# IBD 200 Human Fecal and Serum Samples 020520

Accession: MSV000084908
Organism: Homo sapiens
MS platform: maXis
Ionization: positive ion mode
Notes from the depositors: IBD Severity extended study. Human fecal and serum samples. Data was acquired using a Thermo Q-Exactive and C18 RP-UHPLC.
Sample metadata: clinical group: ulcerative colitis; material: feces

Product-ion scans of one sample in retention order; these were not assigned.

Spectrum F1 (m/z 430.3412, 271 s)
100.0749 = 15, 109.0989 = 10, 122.0946 = 12, 128.0683 = 100, 129.0717 = 11, 140.1029 = 9, 157.1030 = 18, 161.1317 = 33, 201.1638 = 12, 255.2073 = 19, 383.2939 = 11, 412.3081 = 13

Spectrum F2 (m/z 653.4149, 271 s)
109.1010 = 7, 126.0536 = 36, 138.0542 = 54, 144.0629 = 10, 149.1297 = 7, 168.0635 = 41, 186.0758 = 46, 204.0859 = 100, 205.0891 = 12, 257.1886 = 5, 321.2544 = 6, 412.2755 = 5, 463.2302 = 5, 554.1534 = 5

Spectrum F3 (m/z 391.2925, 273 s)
93.0689 = 38, 105.0689 = 42, 107.0850 = 71, 109.0998 = 39, 119.0846 = 56, 121.1005 = 35, 133.1000 = 60, 135.1164 = 30, 145.1000 = 68, 147.1156 = 94, 149.1309 = 23, 157.0983 = 24, 159.1162 = 48, 161.1303 = 36, 173.1312 = 30, 199.1466 = 31, 207.1363 = 39, 213.1616 = 35, 225.1632 = 30, 247.1684 = 28, 337.2518 = 65, 355.2628 = 100

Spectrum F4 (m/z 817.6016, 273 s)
99.0410 = 1, 161.1294 = 1, 207.1360 = 1, 229.1605 = 1, 247.1701 = 4, 313.2166 = 2, 319.2417 = 3, 320.2435 = 1, 337.2515 = 20, 338.2536 = 6, 343.2600 = 1, 353.2471 = 3, 355.2638 = 91, 356.2655 = 29, 357.2716 = 2, 373.2734 = 100, 374.2768 = 28, 375.2807 = 4, 389.2657 = 6, 391.2807 = 6, 392.2819 = 1, 407.2775 = 7

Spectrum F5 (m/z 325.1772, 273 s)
107.0842 = 7, 109.0442 = 100, 116.0462 = 17, 123.0783 = 6, 130.0640 = 6, 166.0633 = 18, 221.0607 = 14, 222.0697 = 7, 227.0729 = 8, 234.0702 = 28, 238.0621 = 15, 241.0874 = 7, 242.0939 = 17, 247.0808 = 27, 248.0805 = 6, 249.0812 = 6, 250.1020 = 11, 260.0861 = 12, 261.0932 = 12, 262.0997 = 48, 263.1031 = 10, 323.1551 = 8

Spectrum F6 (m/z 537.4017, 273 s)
129.1014 = 14, 130.0848 = 33, 147.1112 = 36, 302.9894 = 12, 337.2515 = 36, 393.2089 = 13, 411.2203 = 47, 412.2239 = 21, 429.2312 = 100, 430.2335 = 40, 447.2415 = 68, 448.2468 = 51, 465.2521 = 49, 466.2515 = 21, 483.2628 = 23, 483.3596 = 86, 484.2671 = 13, 484.3653 = 24, 501.3703 = 49, 502.3742 = 15, 519.3727 = 15, 520.3824 = 17

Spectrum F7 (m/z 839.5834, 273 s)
355.2614 = 2, 356.2680 = 1, 373.2711 = 1, 429.2607 = 19, 430.2666 = 6, 431.1099 = 1, 431.2762 = 100, 432.2800 = 36, 433.2829 = 4

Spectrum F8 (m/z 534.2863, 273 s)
84.0808 = 12, 147.1102 = 22, 227.1427 = 9, 337.2547 = 21, 393.2122 = 12, 394.2115 = 8, 411.2190 = 48, 429.2304 = 100, 430.2321 = 16, 431.2380 = 9, 447.2399 = 54, 448.2426 = 18, 465.2496 = 44, 466.2550 = 9, 483.2616 = 40, 483.3599 = 32, 484.3621 = 10, 493.2386 = 11, 501.3678 = 17, 502.3660 = 8, 511.2526 = 9, 519.3807 = 18

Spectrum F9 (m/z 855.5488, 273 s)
453.2577 = 39, 650.9113 = 26, 837.5187 = 100

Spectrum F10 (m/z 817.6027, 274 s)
209.0762 = 4, 319.2389 = 4, 337.2552 = 11, 355.2617 = 85, 356.2672 = 18, 373.2736 = 100, 374.2784 = 25, 389.2680 = 5, 390.2705 = 5, 390.8546 = 4, 391.2818 = 9, 392.2799 = 4, 407.2795 = 4, 437.2339 = 4

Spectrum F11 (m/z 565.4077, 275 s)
158.0929 = 74, 159.0045 = 33, 237.1600 = 35, 411.2154 = 39, 412.2246 = 27, 429.2343 = 72, 447.2407 = 100, 454.2642 = 40, 463.2293 = 35, 465.2609 = 73, 466.2531 = 33, 547.3829 = 27, 563.3713 = 61

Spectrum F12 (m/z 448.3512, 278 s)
100.0750 = 7, 109.1002 = 7, 110.0583 = 4, 110.0739 = 3, 122.0988 = 4, 123.0820 = 4, 128.0688 = 41, 140.1047 = 4, 143.0864 = 5, 156.1003 = 6, 158.1148 = 6, 161.1320 = 13, 224.0939 = 3, 255.2100 = 10, 271.2059 = 11, 273.2219 = 9, 410.3084 = 5, 428.3159 = 95, 429.3204 = 21, 430.3308 = 100, 431.3353 = 36, 432.3352 = 8

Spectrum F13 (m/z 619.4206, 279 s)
289.9440 = 6, 290.9286 = 4, 331.9528 = 5, 351.9593 = 7, 353.9516 = 5, 371.9654 = 3, 393.9726 = 11, 394.9754 = 3, 395.9659 = 3, 413.9772 = 9, 415.9700 = 10, 455.9857 = 15, 457.9810 = 4, 475.9967 = 16, 477.9887 = 38, 478.9753 = 3, 479.9890 = 3, 540.0074 = 100, 541.0133 = 9, 558.0172 = 24, 565.3748 = 4, 583.3851 = 6

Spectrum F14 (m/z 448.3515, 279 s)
100.0762 = 8, 110.0703 = 6, 128.0697 = 22, 131.0824 = 6, 161.1298 = 20, 175.1464 = 5, 255.2091 = 14, 274.2398 = 6, 283.2112 = 5, 406.2998 = 5, 412.3171 = 5, 428.3143 = 71, 429.3134 = 26, 430.3327 = 100, 431.3352 = 22, 432.3271 = 5

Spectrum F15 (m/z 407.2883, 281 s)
105.0682 = 32, 107.0845 = 25, 119.0839 = 26, 131.0837 = 31, 143.0835 = 30, 145.0998 = 42, 147.1149 = 37, 157.0995 = 30, 159.1154 = 36, 161.1307 = 27, 171.1161 = 30, 185.1304 = 24, 197.1311 = 63, 199.1465 = 44, 211.1473 = 29, 213.1620 = 100, 225.1610 = 23, 243.1370 = 39, 307.2403 = 95, 325.2503 = 30, 335.2351 = 41, 353.2459 = 97

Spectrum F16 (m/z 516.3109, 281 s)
126.0204 = 39, 147.1144 = 8, 159.1159 = 11, 185.1337 = 14, 199.1467 = 19, 208.0624 = 29, 209.1309 = 24, 211.1473 = 10, 213.1634 = 28, 225.1619 = 7, 227.1430 = 28, 227.1786 = 12, 243.1715 = 8, 295.2417 = 11, 319.2400 = 34, 320.2450 = 8, 337.2527 = 62, 338.2534 = 23, 462.2668 = 100, 463.2718 = 38, 464.2689 = 8, 513.3674 = 8

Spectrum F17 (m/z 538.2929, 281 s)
84.0808 = 4, 148.0023 = 100, 295.1173 = 4, 295.2365 = 6, 337.2482 = 8, 353.2412 = 5, 360.2348 = 7, 395.2555 = 48, 396.2568 = 9, 413.2627 = 34, 414.2740 = 15, 445.2241 = 9, 481.2470 = 9, 484.2474 = 61, 485.2544 = 17, 486.2598 = 9, 497.1784 = 6, 502.2538 = 35, 503.1885 = 7, 503.2638 = 8, 520.2690 = 21, 521.2704 = 8

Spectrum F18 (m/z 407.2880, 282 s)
105.0695 = 44, 119.0842 = 29, 131.0841 = 36, 133.0990 = 31, 143.0844 = 44, 145.0999 = 48, 147.1154 = 39, 157.0988 = 34, 159.1162 = 46, 161.1302 = 23, 171.1162 = 33, 185.1317 = 29, 197.1307 = 56, 199.1466 = 43, 211.1474 = 30, 213.1630 = 100, 225.1617 = 33, 243.1365 = 41, 307.2412 = 68, 308.2436 = 28, 335.2367 = 24, 353.2482 = 67

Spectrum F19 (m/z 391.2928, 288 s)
93.0697 = 12, 95.0848 = 13, 105.0688 = 21, 107.0840 = 24, 119.0844 = 19, 121.0992 = 16, 131.0842 = 12, 133.0996 = 22, 135.1148 = 12, 145.0996 = 31, 147.1158 = 31, 159.1153 = 26, 161.1317 = 20, 171.1151 = 12, 173.1309 = 12, 199.1466 = 23, 207.1362 = 12, 213.1627 = 36, 241.1945 = 12, 337.2523 = 15, 355.2619 = 100, 356.2656 = 24

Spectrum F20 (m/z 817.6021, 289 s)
241.1947 = 1, 319.2405 = 1, 337.2523 = 6, 338.2535 = 1, 355.2626 = 100, 356.2657 = 26, 357.2686 = 3, 371.2576 = 1, 373.2731 = 56, 374.2763 = 15, 375.2802 = 2, 387.2537 = 1, 391.2836 = 7, 392.2870 = 2

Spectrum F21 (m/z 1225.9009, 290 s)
355.2625 = 30, 356.2661 = 9, 357.2700 = 1, 373.2734 = 100, 374.2768 = 25, 375.2776 = 3, 391.2834 = 38, 392.2867 = 11, 393.2885 = 2, 409.2950 = 2, 763.5513 = 1, 781.5638 = 5, 782.5692 = 3, 799.5725 = 24, 800.5775 = 10, 801.5793 = 3, 815.5705 = 2, 816.5722 = 1, 817.5839 = 80, 818.5863 = 42, 819.5906 = 12, 820.5989 = 2

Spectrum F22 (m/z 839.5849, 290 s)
355.2620 = 10, 356.2657 = 3, 373.2741 = 5, 374.2762 = 2, 427.2460 = 6, 428.2502 = 2, 429.2607 = 19, 430.2661 = 4, 431.2766 = 100, 432.2797 = 27, 433.2832 = 5, 449.2867 = 8, 450.2914 = 2, 632.4106 = 1, 632.9152 = 1, 819.5109 = 1, 837.5168 = 1

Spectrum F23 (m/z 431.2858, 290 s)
93.0696 = 15, 95.0837 = 33, 107.0840 = 42, 119.0860 = 31, 121.1009 = 29, 133.0990 = 14, 159.1144 = 33, 173.1326 = 19, 175.1480 = 14, 199.1457 = 20, 227.1817 = 14, 245.1559 = 15, 338.2551 = 16, 355.2627 = 72, 356.2620 = 27, 393.2130 = 73, 394.2166 = 40, 411.2206 = 100, 412.2193 = 32, 414.3343 = 59, 429.2352 = 84, 429.2597 = 97

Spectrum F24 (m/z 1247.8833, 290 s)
373.2755 = 4, 429.2617 = 16, 430.2622 = 4, 431.2766 = 85, 432.2812 = 18, 433.2820 = 4, 449.2859 = 7, 450.2933 = 2, 631.4042 = 2, 631.9050 = 2, 632.4110 = 8, 632.9112 = 7, 633.4162 = 4, 817.5839 = 2, 836.5496 = 2, 837.5522 = 4, 839.5653 = 100, 840.5681 = 51, 841.5684 = 16, 842.5853 = 2, 855.5357 = 3, 856.5331 = 2

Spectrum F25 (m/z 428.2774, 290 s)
123.0383 = 2, 135.1162 = 3, 147.1148 = 3, 159.1140 = 4, 201.1615 = 3, 207.1396 = 3, 213.1633 = 7, 227.1819 = 3, 241.1950 = 3, 261.1855 = 3, 319.2401 = 6, 337.2525 = 13, 338.2561 = 3, 355.2625 = 100, 356.2667 = 26, 357.2668 = 3, 373.2746 = 10, 374.2788 = 4, 393.2235 = 2, 411.2203 = 6, 412.2210 = 3, 414.3412 = 3

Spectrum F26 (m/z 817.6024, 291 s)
245.1519 = 1, 319.2414 = 1, 337.2514 = 5, 338.2544 = 2, 353.2484 = 1, 355.2622 = 100, 356.2660 = 27, 357.2682 = 3, 371.2560 = 2, 373.2729 = 57, 374.2768 = 16, 375.2793 = 2, 387.2513 = 2, 389.2665 = 1, 391.2836 = 7, 392.2877 = 2

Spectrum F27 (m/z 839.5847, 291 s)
355.2625 = 7, 356.2650 = 3, 373.2723 = 3, 374.2747 = 2, 427.2466 = 4, 428.2524 = 2, 429.2606 = 33, 430.2632 = 10, 431.2765 = 100, 432.2798 = 26, 433.2841 = 5, 449.2879 = 8, 450.2889 = 3, 632.4146 = 1, 632.9109 = 1

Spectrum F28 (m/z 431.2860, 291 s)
81.0679 = 6, 95.0854 = 8, 112.0758 = 7, 133.0993 = 6, 137.0972 = 6, 145.1039 = 5, 147.1135 = 8, 149.1312 = 8, 159.1167 = 11, 161.1295 = 8, 227.1746 = 5, 241.1563 = 7, 255.2164 = 6, 341.2474 = 7, 355.2623 = 10, 356.2621 = 8, 393.2119 = 20, 411.2211 = 21, 412.2157 = 5, 414.3329 = 21, 415.3374 = 9, 429.2588 = 100

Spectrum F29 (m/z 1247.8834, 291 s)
355.2653 = 1, 373.2793 = 2, 391.2795 = 1, 427.2464 = 3, 429.2611 = 24, 430.2651 = 7, 431.2775 = 100, 432.2801 = 20, 433.2870 = 3, 449.2886 = 12, 450.2860 = 3, 631.4014 = 1, 631.8995 = 2, 632.4019 = 3, 632.9167 = 2, 837.5434 = 10, 838.5569 = 5, 839.5620 = 90, 840.5718 = 52, 841.5726 = 18, 842.5740 = 2, 855.5348 = 2

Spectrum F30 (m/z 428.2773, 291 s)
101.0582 = 3, 133.1003 = 6, 135.0755 = 4, 173.0934 = 3, 189.1606 = 3, 193.0848 = 5, 201.1673 = 5, 205.1216 = 3, 227.1767 = 4, 241.1964 = 4, 242.1979 = 3, 245.1532 = 6, 259.1663 = 4, 319.2430 = 7, 337.2511 = 17, 355.2628 = 100, 356.2646 = 20, 371.2570 = 3, 373.2771 = 6, 392.2521 = 4, 411.2202 = 9, 414.3379 = 3

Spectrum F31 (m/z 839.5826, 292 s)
355.2632 = 3, 373.2757 = 2, 427.2475 = 2, 428.2525 = 2, 429.2609 = 100, 430.2646 = 31, 431.2761 = 63, 432.2796 = 17, 433.2826 = 4, 449.2856 = 6, 450.2890 = 1, 837.5358 = 1

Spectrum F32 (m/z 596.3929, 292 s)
126.0536 = 38, 127.0566 = 5, 135.1185 = 5, 138.0531 = 71, 139.0513 = 9, 144.0658 = 20, 147.1150 = 5, 168.0672 = 48, 170.0681 = 4, 175.1479 = 7, 186.0743 = 49, 187.0748 = 7, 204.0844 = 100, 205.0918 = 11, 222.0983 = 6, 224.0961 = 5, 241.1584 = 4, 261.1789 = 6, 355.2610 = 11, 357.2790 = 16, 358.2780 = 5, 465.2636 = 5

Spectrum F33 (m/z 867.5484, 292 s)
371.2669 = 2, 381.2102 = 5, 389.2657 = 6, 399.2119 = 20, 400.2166 = 3, 413.1847 = 3, 423.2137 = 3, 425.2139 = 3, 426.1880 = 3, 427.1909 = 2, 441.2189 = 2, 442.2334 = 3, 454.2800 = 3, 457.2162 = 4, 459.2360 = 100, 460.2413 = 23, 461.2383 = 4, 462.2341 = 2, 463.2271 = 3, 599.3988 = 2

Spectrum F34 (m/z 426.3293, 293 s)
121.0994 = 30, 145.0998 = 36, 159.1155 = 28, 161.1314 = 39, 167.1035 = 21, 197.1312 = 37, 199.1478 = 18, 227.1392 = 21, 227.1744 = 17, 229.1561 = 23, 247.1683 = 17, 307.2440 = 27, 337.2527 = 33, 353.2492 = 27, 354.2489 = 19, 355.2610 = 100, 356.2643 = 45, 371.2598 = 39, 393.2096 = 29, 409.2055 = 27, 411.2226 = 46, 412.2255 = 17

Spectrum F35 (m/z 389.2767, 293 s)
93.0689 = 37, 95.0844 = 38, 105.0688 = 37, 107.0846 = 53, 119.0843 = 45, 133.0994 = 41, 145.1001 = 57, 157.0996 = 44, 159.1158 = 54, 171.1154 = 36, 175.1107 = 31, 183.1156 = 32, 185.1312 = 34, 197.1313 = 31, 199.1473 = 40, 211.1474 = 39, 227.1422 = 67, 229.1569 = 33, 335.2349 = 57, 353.2462 = 100, 355.2601 = 35, 371.2577 = 43

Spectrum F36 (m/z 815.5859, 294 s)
229.1557 = 2, 245.1507 = 1, 325.2506 = 1, 335.2370 = 6, 336.2396 = 2, 337.2497 = 2, 353.2457 = 30, 354.2495 = 8, 355.2618 = 39, 356.2658 = 9, 357.2702 = 2, 371.2578 = 72, 372.2600 = 18, 373.2718 = 27, 374.2738 = 7, 375.2794 = 1, 389.2686 = 100, 390.2719 = 28, 391.2793 = 5, 407.2786 = 49, 408.2814 = 16, 409.2867 = 2

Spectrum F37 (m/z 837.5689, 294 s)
353.2476 = 1, 355.2614 = 2, 371.2572 = 3, 389.2682 = 2, 427.2426 = 2, 429.2606 = 100, 430.2644 = 27, 431.2756 = 42, 432.2811 = 11, 433.2807 = 1, 447.2716 = 11, 448.2749 = 4, 449.2845 = 4, 450.2895 = 2, 835.5191 = 1

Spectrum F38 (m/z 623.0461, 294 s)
289.9445 = 4, 331.9555 = 5, 353.9541 = 4, 373.9640 = 4, 393.9702 = 10, 413.9749 = 9, 415.9722 = 9, 455.9868 = 13, 457.9802 = 6, 475.9924 = 15, 477.9904 = 34, 540.0070 = 100, 541.0052 = 11, 558.0134 = 23

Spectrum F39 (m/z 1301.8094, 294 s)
429.2798 = 4, 430.2549 = 3, 431.2688 = 4, 487.1576 = 4, 487.2204 = 95, 488.2221 = 23, 489.2302 = 72, 490.2362 = 13, 491.2346 = 16, 492.2378 = 5, 837.5352 = 5, 838.5563 = 5, 839.5773 = 3, 857.5059 = 5, 859.5238 = 6, 893.4894 = 55, 894.4924 = 33, 895.5057 = 100, 896.5028 = 39, 897.5079 = 32, 898.5153 = 9, 899.5119 = 3

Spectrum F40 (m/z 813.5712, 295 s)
207.1376 = 2, 335.2362 = 5, 351.2329 = 2, 353.2478 = 30, 354.2490 = 7, 355.2617 = 21, 356.2672 = 6, 369.2393 = 2, 371.2578 = 77, 372.2596 = 21, 373.2735 = 39, 374.2776 = 13, 387.2524 = 8, 388.2547 = 4, 389.2682 = 100, 390.2719 = 25, 391.2777 = 5, 405.2620 = 3, 406.2669 = 2, 407.2785 = 47, 408.2813 = 8, 409.2865 = 2

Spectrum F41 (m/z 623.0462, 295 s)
331.9535 = 9, 351.9650 = 5, 353.9518 = 6, 393.9720 = 11, 413.9740 = 13, 415.9719 = 12, 455.9846 = 22, 475.9935 = 17, 477.9889 = 32, 540.0060 = 100, 541.0095 = 13, 558.0168 = 36, 602.0218 = 5

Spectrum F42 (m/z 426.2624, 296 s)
107.0808 = 13, 145.0989 = 12, 153.0902 = 11, 210.1513 = 13, 227.1430 = 15, 237.1102 = 13, 245.1554 = 19, 247.1715 = 15, 283.2042 = 13, 317.2269 = 15, 335.2376 = 41, 353.2476 = 88, 354.2506 = 17, 355.2670 = 31, 371.2153 = 13, 371.2575 = 90, 372.2663 = 19, 373.2675 = 46, 374.2484 = 13, 389.2640 = 100, 407.7365 = 13, 416.7364 = 20

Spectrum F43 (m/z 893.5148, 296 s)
237.1130 = 5, 427.1873 = 5, 427.2393 = 11, 431.2755 = 7, 449.2240 = 19, 450.2317 = 10, 451.2446 = 12, 452.2558 = 5, 467.2346 = 5, 485.2025 = 54, 486.2041 = 8, 487.2179 = 100, 488.2237 = 20, 489.1018 = 5, 489.2250 = 37, 490.2188 = 11, 492.3375 = 7, 852.5021 = 5, 853.5089 = 7, 855.5146 = 7

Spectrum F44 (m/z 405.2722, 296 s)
105.0686 = 28, 107.0845 = 46, 119.0847 = 28, 145.0995 = 48, 147.1162 = 41, 159.1152 = 51, 169.1007 = 28, 185.1312 = 39, 195.1158 = 46, 197.1301 = 55, 199.1468 = 36, 209.1307 = 44, 211.1466 = 54, 223.1472 = 41, 229.1569 = 31, 237.1603 = 30, 243.1368 = 38, 305.2250 = 94, 323.2367 = 46, 333.2204 = 33, 351.2295 = 100, 369.2415 = 63

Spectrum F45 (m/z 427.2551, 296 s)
95.0860 = 44, 105.0738 = 34, 123.0799 = 60, 159.1144 = 100, 177.1246 = 34, 199.1434 = 48, 211.1486 = 60, 223.0964 = 35, 229.1563 = 56, 237.1562 = 48, 261.1607 = 38, 261.1799 = 40, 267.0749 = 36, 316.2092 = 39, 335.2342 = 36, 353.2396 = 75, 354.2644 = 43, 355.2647 = 37, 372.2537 = 52, 389.2631 = 37, 425.2049 = 42

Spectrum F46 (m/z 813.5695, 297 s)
323.2326 = 12, 335.2338 = 5, 351.2321 = 17, 352.2342 = 8, 353.2421 = 29, 354.2593 = 11, 355.2626 = 13, 369.2386 = 45, 370.2446 = 13, 371.2595 = 70, 372.2611 = 20, 373.2728 = 68, 374.2719 = 13, 375.2120 = 10, 387.2538 = 100, 388.2534 = 30, 389.2690 = 89, 390.2726 = 22, 391.2791 = 7, 405.2632 = 51, 406.2623 = 12, 407.2747 = 44

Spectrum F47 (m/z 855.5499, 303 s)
373.2763 = 43, 443.1817 = 42, 445.2557 = 100, 446.2649 = 37, 447.2101 = 33, 447.2485 = 96, 448.2655 = 63, 449.2836 = 33, 453.2582 = 53, 465.2537 = 35, 475.2018 = 39, 483.2816 = 37, 838.5178 = 36

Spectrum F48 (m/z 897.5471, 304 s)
80.9473 = 5, 373.2737 = 9, 431.2831 = 6, 453.2590 = 33, 454.2603 = 9, 455.2614 = 5, 487.2105 = 13, 489.1826 = 5, 489.2321 = 100, 489.3144 = 6, 490.2339 = 21, 491.2346 = 34, 491.3256 = 11, 492.2258 = 7, 492.3342 = 6, 493.1884 = 4, 494.2426 = 5, 855.5322 = 7, 857.5403 = 8, 858.5560 = 5, 861.5474 = 8

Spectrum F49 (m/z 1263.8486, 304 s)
447.2622 = 2, 853.5094 = 2, 855.5293 = 100, 856.5337 = 59, 857.5383 = 16, 858.5396 = 4, 859.5270 = 2, 861.5424 = 6, 862.5587 = 2

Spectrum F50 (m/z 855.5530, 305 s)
140.0633 = 7, 445.2562 = 8, 447.2698 = 100, 448.2757 = 23, 449.2693 = 8, 453.2709 = 9, 465.2791 = 8, 527.2466 = 9

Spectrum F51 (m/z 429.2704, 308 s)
119.0844 = 12, 143.0843 = 9, 145.1003 = 8, 157.1000 = 8, 163.1089 = 9, 199.1457 = 9, 209.1312 = 9, 211.1476 = 12, 225.1613 = 8, 233.0820 = 8, 235.1474 = 10, 251.0915 = 7, 317.2256 = 8, 335.2354 = 29, 336.2428 = 12, 353.2495 = 55, 354.2487 = 32, 355.2561 = 9, 371.2587 = 17, 409.2064 = 49, 410.2073 = 13, 427.2155 = 100

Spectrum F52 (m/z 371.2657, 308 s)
93.0689 = 36, 95.0844 = 37, 105.0691 = 53, 107.0843 = 58, 119.0839 = 39, 131.0844 = 53, 133.0991 = 92, 143.0838 = 57, 145.0992 = 57, 147.1155 = 43, 157.0998 = 100, 159.1154 = 72, 169.0990 = 48, 171.1146 = 42, 183.1155 = 50, 197.1318 = 74, 199.1475 = 43, 209.1319 = 43, 211.1467 = 57, 227.1419 = 56, 335.2346 = 81, 353.2467 = 89

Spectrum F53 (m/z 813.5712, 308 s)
245.1527 = 7, 246.1571 = 1, 253.1577 = 2, 271.1682 = 13, 272.1716 = 2, 285.1838 = 2, 297.1827 = 2, 311.1982 = 1, 317.2259 = 4, 335.2359 = 25, 336.2393 = 7, 337.2468 = 1, 353.2467 = 100, 354.2503 = 26, 355.2589 = 10, 356.2646 = 2, 371.2576 = 49, 372.2611 = 14, 373.2705 = 6, 389.2678 = 59, 390.2714 = 17, 391.2744 = 2

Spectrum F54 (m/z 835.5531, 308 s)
353.2468 = 3, 354.2503 = 1, 371.2570 = 2, 389.2694 = 2, 390.2713 = 1, 426.2520 = 3, 426.7538 = 1, 429.2608 = 100, 430.2641 = 26, 431.2684 = 5, 447.2712 = 12, 448.2731 = 3, 629.3879 = 2, 629.8882 = 1

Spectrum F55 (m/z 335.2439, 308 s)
143.0840 = 16, 155.0837 = 13, 156.0881 = 9, 157.1006 = 9, 167.0843 = 10, 169.1005 = 11, 171.1153 = 11, 179.0820 = 8, 181.1006 = 10, 183.1150 = 34, 185.1293 = 9, 193.0996 = 9, 194.1076 = 21, 195.1151 = 10, 197.1333 = 9, 199.1474 = 14, 209.1309 = 100, 210.1347 = 13, 227.1418 = 35, 235.1480 = 9, 263.1763 = 9, 317.2224 = 19

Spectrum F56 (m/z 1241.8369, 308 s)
389.2672 = 1, 424.3044 = 6, 425.3095 = 4, 429.2615 = 25, 430.2637 = 6, 431.2699 = 1, 447.2724 = 3, 629.3905 = 2, 629.8893 = 2, 630.3898 = 1, 813.5551 = 1, 814.5543 = 3, 815.5571 = 1, 830.5742 = 1, 831.5806 = 3, 832.5258 = 3, 833.0260 = 4, 833.5295 = 2, 835.5344 = 100, 836.5376 = 54, 837.5405 = 14, 838.5424 = 3

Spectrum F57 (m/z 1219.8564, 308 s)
335.2356 = 2, 353.2471 = 15, 354.2500 = 3, 355.2592 = 1, 371.2578 = 7, 372.2597 = 2, 389.2684 = 40, 390.2714 = 11, 391.2757 = 2, 407.2787 = 7, 408.2818 = 2, 795.5418 = 8, 796.5463 = 4, 797.5515 = 2, 813.5522 = 100, 814.5563 = 50, 815.5598 = 15, 816.5635 = 3

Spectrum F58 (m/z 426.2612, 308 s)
225.1611 = 3, 227.1402 = 4, 245.1532 = 16, 253.1551 = 6, 271.1690 = 13, 272.1710 = 4, 285.1857 = 5, 297.1827 = 4, 317.2278 = 10, 335.2363 = 40, 336.2388 = 11, 353.2463 = 100, 354.2507 = 25, 355.2540 = 6, 371.2578 = 45, 372.2617 = 12, 389.2688 = 11, 390.2688 = 4, 399.2350 = 5, 408.2395 = 7, 409.2020 = 7, 417.2473 = 8

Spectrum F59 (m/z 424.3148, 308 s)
157.1008 = 12, 159.1150 = 15, 199.1466 = 17, 209.1330 = 13, 211.1452 = 14, 225.1620 = 12, 227.1423 = 17, 235.1461 = 20, 245.1535 = 21, 249.1625 = 12, 253.1559 = 14, 271.1687 = 18, 311.1993 = 12, 317.2255 = 27, 318.2306 = 11, 335.2354 = 61, 336.2392 = 15, 353.2466 = 100, 354.2500 = 23, 371.2570 = 35, 409.2033 = 35, 410.2078 = 12

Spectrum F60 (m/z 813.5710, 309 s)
243.1373 = 1, 245.1529 = 6, 253.1585 = 1, 271.1689 = 11, 272.1720 = 2, 285.1847 = 1, 307.2411 = 1, 317.2256 = 3, 335.2363 = 23, 336.2399 = 6, 353.2469 = 100, 354.2502 = 27, 355.2590 = 5, 371.2574 = 50, 372.2608 = 12, 373.2691 = 3, 389.2684 = 67, 390.2715 = 21, 391.2740 = 3, 407.2789 = 21, 408.2828 = 6

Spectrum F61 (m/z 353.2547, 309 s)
143.0841 = 100, 145.0999 = 78, 155.0846 = 33, 157.1001 = 71, 169.1001 = 58, 170.1075 = 36, 171.1147 = 41, 183.1153 = 67, 184.1220 = 23, 185.1310 = 58, 196.1232 = 35, 197.1307 = 32, 199.1466 = 28, 209.1317 = 54, 225.1628 = 36, 227.1421 = 29, 235.1469 = 76, 245.1533 = 32, 253.1583 = 28, 297.1849 = 46, 317.2254 = 28, 335.2357 = 22

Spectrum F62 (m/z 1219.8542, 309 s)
335.2379 = 3, 353.2466 = 19, 354.2498 = 5, 355.2546 = 1, 371.2580 = 10, 372.2606 = 2, 373.2710 = 1, 389.2686 = 54, 390.2708 = 14, 391.2731 = 2, 407.2792 = 57, 408.2823 = 15, 409.2859 = 2, 795.5407 = 10, 796.5466 = 5, 797.5542 = 2, 813.5527 = 100, 814.5561 = 50, 815.5609 = 15, 816.5606 = 3

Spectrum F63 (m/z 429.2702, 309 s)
119.0831 = 9, 145.1000 = 14, 157.1002 = 10, 159.1161 = 16, 161.1312 = 9, 193.1203 = 10, 197.1317 = 16, 199.1489 = 9, 211.1460 = 13, 213.1606 = 9, 227.1416 = 10, 241.1549 = 8, 307.2420 = 9, 317.2279 = 12, 335.2352 = 34, 336.2403 = 11, 353.2474 = 62, 354.2526 = 26, 371.2578 = 17, 409.2052 = 75, 410.2099 = 20, 427.2160 = 100
